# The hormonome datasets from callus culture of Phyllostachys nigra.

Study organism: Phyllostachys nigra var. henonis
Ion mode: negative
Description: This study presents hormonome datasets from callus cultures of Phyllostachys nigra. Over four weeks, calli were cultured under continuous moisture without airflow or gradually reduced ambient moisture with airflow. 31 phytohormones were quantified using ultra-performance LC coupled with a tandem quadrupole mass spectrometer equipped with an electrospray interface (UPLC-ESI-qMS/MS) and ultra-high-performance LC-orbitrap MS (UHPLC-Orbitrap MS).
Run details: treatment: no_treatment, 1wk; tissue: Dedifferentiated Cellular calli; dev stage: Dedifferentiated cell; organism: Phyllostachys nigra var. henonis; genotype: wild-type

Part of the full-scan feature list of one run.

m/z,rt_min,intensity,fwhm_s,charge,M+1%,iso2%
347.079,9.09,1.7e3,4,-,-,-
347.116,9.11,5.1e3,6,-,-,-
347.125,9.13,3.3e4,10,-,-,-
347.172,9.15,1.7e5,9,-,-,-
347.163,9.18,8.0e3,9,-,-,-
347.054,9.21,1.7e3,4,-,-,-
349.094,9.23,6.9e5,4,-,-,-
349.187,9.24,2.6e5,11,-,-,-
347.227,9.24,4.3e3,6,-,-,-
346.961,9.29,5.3e3,6,-,-,-
349.051,9.29,2.0e3,4,-,-,-
347.039,9.33,1.7e3,3,-,-,-
347.198,9.34,6.3e3,6,-,-,-
349.163,9.37,5.4e3,6,-,-,-
349.132,9.37,4.7e3,16,-,-,-
349.214,9.37,2.1e3,6,-,-,-
347.126,9.40,7.2e4,7,-,-,-
347.135,9.42,5.9e5,5,-,-,-
349.141,9.44,2.8e4,5,-,-,-
347.227,9.45,8.1e3,10,-,-,-
174.085,9.55,6.8e3,4,-,-,-
179.030,9.56,1.0e3,3,-,-,-
179.108,9.57,1.6e3,8,-,-,-
178.999,9.58,4.0e3,119,-,-,-
179.083,9.58,2.1e3,6,-,-,-
174.122,9.58,8.7e2,6,-,-,-
179.088,9.65,6.8e4,5,-,-,-
179.014,9.67,2.6e4,63,-,-,-
179.066,9.70,6.9e2,3,-,-,-
179.119,9.73,1.0e4,5,-,-,-
179.091,9.77,3.2e3,5,-,-,-
179.083,9.83,9.4e2,4,-,-,-
174.085,9.84,1.2e5,5,-,-,-
179.056,9.88,5.4e3,27,-,-,-
174.122,9.89,1.0e4,5,-,-,-
174.049,9.89,1.3e3,32,-,-,-
174.097,9.93,1.7e3,5,-,-,-
173.995,9.95,7.2e2,2,-,-,-
179.083,9.98,8.5e2,3,-,-,-
179.035,10.09,1.6e5,7,-,-,-
174.041,10.11,2.1e3,15,-,-,-
179.048,10.13,4.4e4,5,-,-,-
179.108,10.17,8.2e2,7,-,-,-
173.995,10.18,9.0e2,3,-,-,-
179.010,10.24,1.3e4,21,-,-,-
179.119,10.29,2.1e4,5,-,-,-
174.097,10.32,2.8e3,7,-,-,-
178.994,10.35,4.7e3,70,-,-,-
174.049,10.39,1.3e3,9,-,-,-
174.122,10.40,7.5e3,6,-,-,-
179.072,10.46,4.2e4,8,-,-,-
173.995,10.48,7.9e2,5,-,-,-
179.083,10.49,9.2e2,2,-,-,-
174.049,10.53,1.4e3,5,-,-,-
179.088,10.62,7.9e5,6,-,-,-
174.085,10.65,6.0e4,6,-,-,-
179.108,10.67,1.1e3,7,-,-,-
174.020,10.67,2.0e3,5,-,-,-
174.110,10.68,1.5e3,5,-,-,-
174.056,10.74,6.0e3,9,-,-,-
179.108,10.81,1.2e3,8,-,-,-
173.995,10.84,1.0e3,3,-,-,-
179.075,10.87,1.2e3,4,-,-,-
179.083,10.87,7.7e2,3,-,-,-
174.049,10.89,1.3e3,20,-,-,-
178.958,10.95,8.2e2,3,-,-,-
179.063,10.99,1.3e3,2,-,-,-
179.062,11.00,2.5e3,3,-,-,-
179.095,11.00,6.2e2,3,-,-,-
174.110,11.02,2.8e3,6,-,-,-
179.071,11.03,4.5e5,7,-,-,-
174.122,11.05,1.9e4,5,-,-,-
179.108,11.06,1.0e3,5,-,-,-
179.064,11.08,2.1e3,2,-,-,-
179.082,11.09,1.0e3,7,-,-,-
174.085,11.12,2.2e4,8,-,-,-
174.077,11.17,3.4e3,8,-,-,-
178.994,11.18,4.5e3,47,-,-,-
174.122,11.23,2.5e4,10,-,-,-
179.071,11.23,4.0e5,6,-,-,-
179.082,11.30,1.5e3,4,-,-,-
174.049,11.33,1.4e3,12,-,-,-
173.995,11.33,9.7e2,3,-,-,-
178.958,11.34,8.9e2,3,-,-,-
174.020,11.36,1.5e3,12,-,-,-
179.026,11.37,5.0e3,4,-,-,-
174.077,11.38,1.0e3,7,-,-,-
179.035,11.40,9.5e5,6,-,-,-
173.995,11.43,8.6e2,4,-,-,-
179.108,11.44,1.4e3,4,-,-,-
179.064,11.45,9.1e2,2,-,-,-
269.249,11.53,1.5e3,4,-,-,-
269.060,11.58,2.3e3,6,-,-,-
263.140,11.59,9.7e2,2,-,-,-
263.093,11.67,4.1e4,6,-,-,-
269.123,11.71,2.0e3,5,-,-,-
263.140,11.72,6.4e2,3,-,-,-
269.032,11.75,1.7e3,3,-,-,-
262.935,11.75,1.2e3,5,-,-,-
269.115,11.76,2.5e3,6,-,-,-
263.104,11.80,1.0e4,8,-,-,-
263.140,11.82,2.9e3,6,-,-,-
269.059,11.85,2.5e3,6,-,-,-
263.050,11.90,1.0e3,3,-,-,-
263.035,11.91,3.9e3,21,-,-,-
262.935,12.01,1.7e3,2,-,-,-
269.124,12.01,1.9e3,10,-,-,-
263.140,12.02,1.3e3,2,-,-,-
269.249,12.04,1.3e3,12,-,-,-
263.093,12.06,2.7e4,20,-,-,-
269.167,12.06,1.1e4,5,-,-,-
262.935,12.11,1.3e3,9,-,-,-
269.212,12.12,6.4e3,179,-,-,-
269.078,12.13,1.3e3,3,-,-,-
269.115,12.15,4.8e3,7,-,-,-
263.129,12.15,6.8e4,5,-,-,-
269.103,12.20,3.3e5,5,-,-,-
263.140,12.20,2.6e3,4,-,-,-
269.006,12.23,9.0e2,2,-,-,-
263.042,12.27,1.4e3,4,-,-,-
263.140,12.27,1.4e3,2,-,-,-
269.176,12.29,2.1e4,5,-,-,-
269.123,12.32,2.4e3,6,-,-,-
263.150,12.34,2.0e4,5,-,-,-
269.059,12.35,2.7e3,4,-,-,-
262.976,12.38,2.9e3,11,-,-,-
269.093,12.41,1.2e4,4,-,-,-
269.123,12.43,1.6e3,3,-,-,-
269.159,12.43,5.0e3,4,-,-,-
269.249,12.44,1.3e3,7,-,-,-
269.046,12.46,4.8e3,7,-,-,-
263.104,12.47,6.8e5,5,-,-,-
269.151,12.49,3.4e3,5,-,-,-
263.140,12.50,3.0e3,7,-,-,-
269.059,12.52,2.5e3,6,-,-,-
269.067,12.53,3.7e3,6,-,-,-
263.035,12.54,2.2e3,9,-,-,-
269.113,12.57,1.2e3,3,-,-,-
269.005,12.60,1.1e3,2,-,-,-
263.093,12.62,7.3e5,4,-,-,-
263.069,12.66,2.7e3,20,-,-,-
269.114,12.67,9.3e2,2,-,-,-
269.059,12.68,2.2e3,7,-,-,-
263.041,12.68,1.2e3,2,-,-,-
263.140,12.68,1.1e3,3,-,-,-
269.081,12.69,1.4e3,3,-,-,-
269.006,12.70,9.0e2,3,-,-,-
269.150,12.71,5.1e3,5,-,-,-
263.041,12.72,1.6e3,4,-,-,-
269.046,12.77,2.2e3,5,-,-,-
263.035,12.84,1.4e3,4,-,-,-
269.249,12.85,1.1e3,3,-,-,-
269.006,12.87,1.1e3,2,-,-,-
263.129,12.88,6.4e4,4,-,-,-
263.104,12.90,1.7e4,10,-,-,-
263.150,12.91,4.9e3,15,-,-,-
269.176,12.92,2.8e4,6,-,-,-
263.041,12.94,1.3e3,4,-,-,-
269.130,12.97,1.8e4,4,-,-,-
269.103,12.98,6.0e4,6,-,-,-
263.041,12.99,1.6e3,3,-,-,-
263.035,13.01,2.0e3,11,-,-,-
262.935,13.01,1.4e3,6,-,-,-
263.068,13.04,2.1e3,18,-,-,-
269.166,13.07,1.3e6,4,-,-,-
262.993,13.08,1.1e3,2,-,-,-
269.175,13.12,2.2e4,8,-,-,-
263.129,13.12,5.7e5,5,-,-,-
269.025,13.16,2.5e3,3,-,-,-
263.041,13.16,4.1e3,7,-,-,-
269.068,13.16,2.1e3,5,-,-,-
269.046,13.17,4.3e3,5,-,-,-
263.025,13.21,5.0e3,4,-,-,-
269.249,13.22,1.6e3,2,-,-,-
269.124,13.22,1.2e3,5,-,-,-
262.935,13.25,1.1e3,3,-,-,-
263.035,13.27,1.5e3,4,-,-,-
269.088,13.27,1.2e4,115,-,-,-
268.999,13.29,6.7e4,5,-,-,-
269.123,13.33,2.8e3,4,-,-,-
269.082,13.33,1.3e3,3,-,-,-
269.067,13.35,2.8e3,14,-,-,-
269.176,13.38,1.9e4,6,-,-,-
269.159,13.41,1.1e4,6,-,-,-
263.041,13.43,1.6e3,3,-,-,-
262.976,13.49,1.1e3,6,-,-,-
263.177,13.49,7.9e2,3,-,-,-
269.140,13.53,1.3e5,27,-,-,-
268.999,13.54,2.7e4,5,-,-,-
262.935,13.58,1.4e3,6,-,-,-
269.124,13.62,1.2e3,3,-,-,-
262.935,13.62,1.8e3,3,-,-,-
269.167,13.62,1.4e3,3,-,-,-
269.115,13.69,2.9e3,10,-,-,-
269.006,13.70,1.4e3,5,-,-,-
263.041,13.70,1.9e3,9,-,-,-
263.069,13.71,1.8e3,10,-,-,-
262.988,13.75,1.3e4,5,-,-,-
263.035,13.75,2.0e3,6,-,-,-
269.123,13.75,2.4e3,6,-,-,-
263.149,13.76,5.2e3,8,-,-,-
262.976,13.77,1.1e3,3,-,-,-
268.999,13.79,1.6e3,6,-,-,-
263.140,13.80,1.6e3,9,-,-,-
263.041,13.83,1.5e3,3,-,-,-
269.082,13.88,3.3e4,5,-,-,-
269.035,13.91,1.8e3,3,-,-,-
262.976,13.93,1.2e3,2,-,-,-
269.115,13.93,2.0e3,6,-,-,-
263.041,13.94,1.2e3,4,-,-,-
269.123,13.94,2.3e3,9,-,-,-
269.249,13.94,1.5e3,3,-,-,-
262.934,13.95,1.7e3,2,-,-,-
263.140,13.96,1.4e3,8,-,-,-
269.115,13.99,1.7e3,6,-,-,-
263.068,13.99,1.3e3,2,-,-,-
269.059,14.00,3.5e3,4,-,-,-
263.035,14.02,2.0e3,4,-,-,-
263.069,14.04,1.4e3,3,-,-,-
269.082,14.05,4.4e3,6,-,-,-
263.035,14.07,1.3e3,4,-,-,-
268.999,14.09,1.3e4,6,-,-,-
262.935,14.15,1.7e3,5,-,-,-
263.087,14.16,1.1e3,3,-,-,-
262.993,14.18,8.9e2,3,-,-,-
269.067,14.18,2.4e3,10,-,-,-
268.980,14.22,1.9e3,3,-,-,-
263.069,14.24,1.3e3,4,-,-,-
269.176,14.27,2.3e5,6,-,-,-
269.151,14.33,1.4e3,2,-,-,-
263.104,14.33,1.8e4,6,-,-,-
269.017,14.34,2.6e3,5,-,-,-
269.006,14.35,1.1e3,4,-,-,-
269.025,14.36,8.2e2,2,-,-,-
263.056,14.37,2.3e3,2,-,-,-
269.082,14.38,2.2e3,6,-,-,-
263.041,14.39,1.3e3,5,-,-,-
263.068,14.39,1.2e3,3,-,-,-
269.130,14.43,2.0e3,5,-,-,-
269.067,14.44,2.5e3,7,-,-,-
268.999,14.45,2.6e3,7,-,-,-
263.006,14.45,2.6e4,5,-,-,-
214.003,14.52,2.1e3,7,-,-,-
213.952,14.53,1.1e3,3,-,-,-
214.153,14.53,1.0e3,5,-,-,-
209.155,14.54,1.5e3,3,-,-,-
209.101,14.55,1.2e3,6,-,-,-
214.182,14.56,1.4e3,4,-,-,-
214.072,14.57,8.7e2,5,-,-,-
209.013,14.58,1.6e3,6,-,-,-
214.117,14.62,8.9e4,5,-,-,-
208.985,14.65,1.6e3,12,-,-,-
209.013,14.65,1.5e3,11,-,-,-
209.077,14.66,1.2e3,3,-,-,-
209.155,14.67,1.0e3,4,-,-,-
214.134,14.68,5.3e3,3,-,-,-
214.063,14.68,1.9e3,17,-,-,-
214.145,14.70,9.1e5,5,-,-,-
209.155,14.71,1.0e3,2,-,-,-
209.057,14.73,1.8e3,8,-,-,-
209.067,14.75,1.1e4,149,-,-,-
209.155,14.78,6.9e2,2,-,-,-
214.080,14.80,7.7e2,4,-,-,-
214.003,14.87,1.8e3,12,-,-,-
214.072,14.87,1.0e3,3,-,-,-
209.013,14.87,1.2e3,3,-,-,-
209.094,14.91,6.6e3,97,-,-,-
209.101,14.92,4.0e4,5,-,-,-
214.109,14.95,2.2e4,7,-,-,-
209.014,15.00,1.4e3,5,-,-,-
214.044,15.02,9.5e2,3,-,-,-
209.155,15.02,1.2e3,3,-,-,-
214.003,15.06,1.7e3,19,-,-,-
209.082,15.11,3.1e4,10,-,-,-
214.072,15.14,1.1e3,6,-,-,-
209.013,15.15,1.6e3,10,-,-,-
214.117,15.17,2.5e4,5,-,-,-
209.057,15.20,2.1e3,7,-,-,-
214.149,15.20,6.7e5,5,-,-,-
214.081,15.24,8.8e2,3,-,-,-
209.155,15.29,1.4e3,3,-,-,-
209.101,15.29,7.4e2,3,-,-,-
209.155,15.36,1.5e3,2,-,-,-
208.985,15.38,1.7e3,27,-,-,-
209.056,15.42,1.2e3,6,-,-,-
209.009,15.43,3.2e3,149,-,-,-
214.150,15.44,2.0e4,6,-,-,-
214.063,15.48,1.8e3,11,-,-,-
209.155,15.53,1.4e3,9,-,-,-
214.072,15.56,1.1e3,7,-,-,-
213.952,15.57,9.0e2,4,-,-,-
214.036,15.61,9.3e2,5,-,-,-
209.059,15.62,2.5e3,3,-,-,-
209.059,15.66,2.0e3,4,-,-,-
213.952,15.72,9.0e2,2,-,-,-
214.154,15.73,1.5e3,16,-,-,-
209.101,15.74,1.2e3,4,-,-,-
214.063,15.75,1.7e3,8,-,-,-
214.003,15.78,1.9e3,12,-,-,-
209.013,15.85,1.5e3,10,-,-,-
209.005,15.88,6.6e3,149,-,-,-
208.985,15.89,1.6e3,19,-,-,-
213.952,15.90,7.9e2,2,-,-,-
214.153,15.92,2.1e3,4,-,-,-
214.080,15.93,7.1e2,2,-,-,-
209.101,15.93,4.4e4,6,-,-,-
209.119,16.00,1.7e4,24,-,-,-
214.109,16.00,2.0e3,16,-,-,-
214.182,16.02,1.2e3,3,-,-,-
209.072,16.12,3.8e3,7,-,-,-
209.082,16.15,3.1e5,6,-,-,-
209.101,16.15,7.6e4,6,-,-,-
214.072,16.16,1.1e3,2,-,-,-
214.153,16.22,1.7e3,6,-,-,-
214.072,16.23,9.9e2,7,-,-,-
209.094,16.35,5.6e3,51,-,-,-
208.985,16.38,1.8e3,18,-,-,-
209.102,16.43,1.1e3,4,-,-,-
214.072,16.43,1.1e3,8,-,-,-
209.013,16.44,1.9e3,4,-,-,-
214.145,16.48,9.6e4,6,-,-,-
214.088,16.51,1.5e3,3,-,-,-
214.109,16.51,1.5e3,12,-,-,-
214.063,16.52,1.7e3,30,-,-,-
214.072,16.52,1.0e3,2,-,-,-
214.080,16.52,7.7e2,3,-,-,-
209.057,16.53,1.7e3,19,-,-,-
214.003,16.55,2.2e3,14,-,-,-
209.155,16.57,9.2e2,4,-,-,-
209.021,16.63,1.1e3,5,-,-,-
208.940,16.68,4.8e3,29,-,-,-
214.153,16.69,1.7e3,12,-,-,-
208.936,16.69,9.0e2,2,-,-,-
214.109,16.70,1.5e3,3,-,-,-
209.046,16.71,6.7e3,149,-,-,-
209.057,16.71,1.9e3,14,-,-,-
214.072,16.71,1.0e3,5,-,-,-
209.155,16.74,1.1e3,3,-,-,-
209.021,16.77,1.7e3,5,-,-,-
208.936,16.78,9.4e2,4,-,-,-
209.155,16.86,1.6e3,6,-,-,-
209.013,16.87,1.8e3,4,-,-,-
214.153,16.89,2.0e3,11,-,-,-
214.080,16.89,9.0e2,3,-,-,-
214.003,16.96,1.8e3,5,-,-,-
214.063,16.97,1.7e3,6,-,-,-
208.936,16.99,8.1e2,3,-,-,-
333.135,17.03,1.2e4,4,-,-,-
333.229,17.03,3.4e3,5,-,-,-
333.099,17.03,1.7e3,5,-,-,-
333.183,17.06,3.8e3,6,-,-,-
331.119,17.07,1.2e4,7,-,-,-
331.072,17.07,3.3e3,3,-,-,-
333.147,17.11,2.3e3,8,-,-,-
331.204,17.16,1.8e3,5,-,-,-
333.208,17.17,2.2e3,4,-,-,-
333.171,17.24,1.1e4,10,-,-,-
331.131,17.25,2.6e3,9,-,-,-
331.119,17.26,1.5e4,8,-,-,-
333.099,17.28,1.8e3,5,-,-,-
331.249,17.28,5.8e4,5,-,-,-
333.219,17.29,1.5e3,3,-,-,-
331.046,17.29,2.4e3,4,-,-,-
333.182,17.30,1.7e3,5,-,-,-
333.229,17.32,2.7e3,5,-,-,-
331.131,17.36,1.9e3,3,-,-,-
333.120,17.38,4.1e3,14,-,-,-
333.111,17.40,2.2e3,10,-,-,-
333.229,17.42,2.3e3,6,-,-,-
331.156,17.44,6.0e3,10,-,-,-
333.147,17.44,3.2e3,10,-,-,-
333.219,17.46,1.9e3,3,-,-,-
331.140,17.49,9.1e3,31,-,-,-
333.031,17.50,7.9e3,6,-,-,-
331.240,17.52,3.0e6,7,-,-,-
333.245,17.52,2.1e4,8,-,-,-
333.192,17.56,2.0e4,14,-,-,-
331.167,17.57,4.4e3,4,-,-,-
333.156,17.60,4.7e3,44,-,-,-
333.229,17.61,2.2e3,8,-,-,-
331.104,17.62,7.4e3,89,-,-,-
331.192,17.62,6.1e3,6,-,-,-
330.984,17.62,2.2e3,5,-,-,-
333.023,17.63,1.9e3,3,-,-,-
333.182,17.63,1.5e3,2,-,-,-
333.111,17.65,2.2e3,6,-,-,-
333.100,17.65,2.1e3,3,-,-,-
333.245,17.69,1.4e4,5,-,-,-
331.240,17.70,1.9e6,6,-,-,-
333.023,17.72,2.6e3,2,-,-,-
331.120,17.72,4.1e3,10,-,-,-
333.229,17.76,2.3e3,5,-,-,-
330.984,17.78,1.9e3,5,-,-,-
331.204,17.79,1.6e3,4,-,-,-
331.192,17.81,1.9e3,6,-,-,-
333.245,17.84,5.4e3,5,-,-,-
333.031,17.84,2.1e3,3,-,-,-
331.240,17.86,7.4e5,6,-,-,-
330.984,17.89,2.2e3,4,-,-,-
333.022,17.90,1.9e3,2,-,-,-
